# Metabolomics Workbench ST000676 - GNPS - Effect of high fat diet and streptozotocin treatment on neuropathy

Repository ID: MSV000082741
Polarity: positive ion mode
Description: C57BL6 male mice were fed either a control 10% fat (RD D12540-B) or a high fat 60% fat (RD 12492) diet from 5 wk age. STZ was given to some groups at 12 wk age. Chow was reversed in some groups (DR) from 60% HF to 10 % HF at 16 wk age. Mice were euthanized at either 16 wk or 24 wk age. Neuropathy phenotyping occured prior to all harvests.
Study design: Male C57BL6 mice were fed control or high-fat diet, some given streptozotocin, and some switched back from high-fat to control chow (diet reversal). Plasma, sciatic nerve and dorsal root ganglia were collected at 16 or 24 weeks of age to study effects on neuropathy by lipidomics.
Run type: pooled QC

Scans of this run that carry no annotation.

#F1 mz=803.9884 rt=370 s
[783.5724] 100; [782.5685] 94; [184.0726] 70; [745.4768] 48; [621.4853] 46; [784.5789] 32; [185.0764] 7; [758.5701] 5; [599.5046] 3

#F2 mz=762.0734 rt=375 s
[184.0721] 100; [185.0751] 41; [186.0765] 33; [187.0798] 6; [124.9990] 4

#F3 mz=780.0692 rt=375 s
[759.5734] 100; [758.5682] 68; [760.5710] 52; [721.4770] 35; [184.0720] 34; [597.4832] 25; [575.5004] 5; [185.0751] 4

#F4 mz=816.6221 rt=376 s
[758.5690] 100; [816.6207] 24; [184.0720] 12

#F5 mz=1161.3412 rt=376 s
[782.5667] 100; [758.5679] 72; [780.5527] 60; [781.5573] 58; [1161.3444] 51; [759.5702] 40; [804.5480] 32; [805.5508] 32; [760.5806] 16; [184.0724] 16; [783.5735] 13; [806.5676] 9; [721.4716] 7; [783.5496] 6; [784.5804] 5; [722.4708] 5; [783.6040] 5

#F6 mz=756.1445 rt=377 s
[184.0729] 100; [185.0872] 8; [125.0004] 3

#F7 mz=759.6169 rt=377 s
[184.0726] 100; [185.0750] 42; [757.1522] 23; [125.0000] 11; [184.8570] 6; [184.9609] 6; [497.3423] 5; [86.0979] 5; [496.3393] 4; [576.5060] 3

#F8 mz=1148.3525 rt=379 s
[780.5494] 100; [758.5662] 73; [1148.3406] 24; [781.5540] 10; [759.5703] 8; [721.4753] 6; [184.0735] 5

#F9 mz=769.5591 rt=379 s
[758.5679] 100; [184.0731] 26; [721.4756] 13; [597.4861] 10; [759.5742] 9

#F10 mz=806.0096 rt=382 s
[747.4893] 100; [785.5842] 76; [623.4997] 68; [184.0722] 48; [784.5856] 46; [786.5892] 23; [601.5184] 14; [747.5731] 7; [146.9802] 6; [780.5522] 5

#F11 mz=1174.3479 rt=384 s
[784.5834] 100; [806.5646] 96; [1174.3457] 74; [780.5461] 52; [758.5693] 30; [184.0733] 10; [746.5611] 9; [785.5920] 6; [782.5496] 6; [807.5760] 5; [785.5621] 5; [781.5684] 4; [786.5943] 4; [746.5971] 4; [623.4986] 4; [597.5079] 3; [747.5288] 3

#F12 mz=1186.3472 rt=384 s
[1186.3512] 100; [806.5662] 49; [780.5472] 30; [784.5777] 28; [808.5779] 26; [758.5635] 17; [830.5746] 15; [807.5719] 14; [746.5706] 11; [781.5570] 10; [785.5876] 9; [782.5526] 9; [804.5510] 8; [830.5453] 6; [748.5172] 5; [807.5391] 5; [184.0728] 5; [809.6071] 4; [782.5806] 4; [807.6117] 4; [721.4944] 3; [747.5046] 2; [647.5219] 2; [784.5314] 2; [781.5201] 2; [804.5766] 2; [796.6052] 2; [809.5583] 2; [770.6130] 2

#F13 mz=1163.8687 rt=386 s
[784.5878] 100; [785.5886] 49; [758.5715] 37; [759.5599] 14; [1163.8633] 8; [759.6090] 5; [184.0723] 5; [758.5309] 4; [759.5751] 4; [806.5634] 3

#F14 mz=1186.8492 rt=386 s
[806.5717] 100; [784.5863] 79; [1186.8536] 36; [807.5638] 13; [785.5869] 11; [808.5853] 10; [623.5009] 7; [747.4779] 7; [804.5374] 7; [780.5604] 7; [184.0724] 6; [781.5658] 6; [782.5586] 5; [758.5585] 4; [780.5126] 4; [746.5892] 3

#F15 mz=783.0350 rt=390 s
[184.0726] 100; [780.5510] 6; [759.5794] 4; [758.5688] 4

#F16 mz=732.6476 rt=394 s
[184.0734] 100; [185.0765] 35; [714.6010] 12; [730.2776] 5; [125.0002] 5

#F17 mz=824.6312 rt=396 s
[766.5765] 100; [184.0730] 77; [185.0775] 16; [186.0776] 6; [821.9618] 5

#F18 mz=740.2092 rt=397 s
[599.4971] 100; [313.2734] 9; [681.4824] 8; [557.5006] 7; [313.2874] 3

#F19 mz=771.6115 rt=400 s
[771.6005] 100; [760.5857] 50; [184.0731] 19; [723.4894] 8; [761.5895] 6; [599.5018] 4; [185.0766] 4; [186.0774] 2

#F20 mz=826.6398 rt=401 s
[826.6363] 100; [768.5886] 72; [184.0734] 17; [766.5986] 8; [577.5164] 2; [627.5377] 2; [725.5417] 2

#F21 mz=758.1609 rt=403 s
[184.0735] 100; [185.0763] 10; [740.6153] 3

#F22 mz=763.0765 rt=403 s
[184.0732] 100; [185.0763] 35; [186.0777] 17; [124.9996] 4

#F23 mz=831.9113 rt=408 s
[773.5071] 100; [811.6047] 93; [810.6036] 89; [649.5170] 73; [184.0737] 49; [786.6083] 17; [812.6201] 16; [772.5662] 13; [627.5313] 8; [648.5675] 6; [185.0775] 6; [773.5868] 4; [829.9291] 4; [506.3488] 4; [772.4908] 4; [812.5753] 4

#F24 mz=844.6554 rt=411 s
[786.6007] 100; [844.6450] 29; [184.0731] 11

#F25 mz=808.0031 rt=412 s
[787.6045] 100; [786.6028] 90; [184.0736] 52; [788.6086] 35; [749.5129] 25; [625.5201] 18; [603.5367] 5; [185.0771] 5

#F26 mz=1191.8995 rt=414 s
[786.6007] 100; [787.6031] 66; [810.5950] 65; [809.5894] 30; [811.6009] 27; [1191.8856] 22; [808.5800] 21; [788.6058] 13; [184.0723] 8

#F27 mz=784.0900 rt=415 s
[184.0726] 100; [185.0746] 6

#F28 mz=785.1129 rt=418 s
[184.0728] 100; [185.0759] 7; [782.5591] 6; [760.5756] 5; [125.0009] 4; [783.5602] 3

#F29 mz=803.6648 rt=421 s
[803.6536] 100; [745.5967] 24; [184.0729] 19; [744.5802] 2; [413.2698] 2; [794.6261] 1; [185.0733] 1; [734.5573] 1; [772.6509] 1

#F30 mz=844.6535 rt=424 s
[786.5973] 100; [184.0719] 42; [785.5336] 12; [788.6106] 6

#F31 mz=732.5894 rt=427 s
[732.5846] 100; [591.5341] 36; [184.0727] 16

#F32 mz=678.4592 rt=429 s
[661.4385] 100; [537.5337] 15; [678.4667] 10; [605.3923] 9; [549.3221] 7; [580.5353] 5; [605.3696] 5; [549.3013] 5

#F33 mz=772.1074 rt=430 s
[184.0732] 100; [762.5930] 42; [763.6108] 24; [759.6382] 19; [630.5506] 10; [764.6118] 10; [185.0769] 10; [631.5546] 8; [722.5410] 7; [772.1016] 6; [598.5593] 3

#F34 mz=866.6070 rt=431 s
[866.5942] 100; [784.5829] 70; [725.5100] 11; [601.5185] 4; [808.6270] 3; [184.0741] 3

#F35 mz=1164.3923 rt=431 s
[1164.4095] 100; [781.6111] 40; [784.5759] 25; [611.5971] 18; [785.6428] 15; [782.6516] 15; [759.6341] 15; [781.6487] 15; [782.6201] 13; [613.4692] 8; [598.5638] 8; [807.6285] 7; [785.6089] 6; [613.4988] 6; [610.5873] 6; [574.5338] 6; [807.6673] 5; [786.6041] 5; [760.6296] 5; [784.6389] 5; [786.6714] 4; [762.5884] 4; [612.5739] 4; [612.6014] 4; [785.5846] 4; [783.6459] 3; [724.5684] 3; [722.5688] 3; [762.6320] 3; [785.6810] 2; [942.5834] 2; [574.5048] 2; [785.5596] 2; [783.6124] 1; [759.6646] 1; [725.5261] 1

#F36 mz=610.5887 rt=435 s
[610.5858] 100; [575.4952] 62; [59.0624] 12; [593.4938] 7; [338.2726] 6; [337.2704] 5; [313.2676] 4; [369.3526] 3; [312.2573] 3; [339.2834] 3; [264.2667] 2

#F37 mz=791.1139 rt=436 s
[184.0729] 100; [185.0759] 29; [186.0757] 13; [788.6135] 4; [124.9985] 4; [788.1051] 3

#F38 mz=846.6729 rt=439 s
[788.6169] 100; [184.0727] 15

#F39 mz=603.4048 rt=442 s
[585.5638] 100; [603.4035] 92; [335.1714] 40; [271.2029] 14

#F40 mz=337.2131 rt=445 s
[59.0626] 100; [337.2121] 50
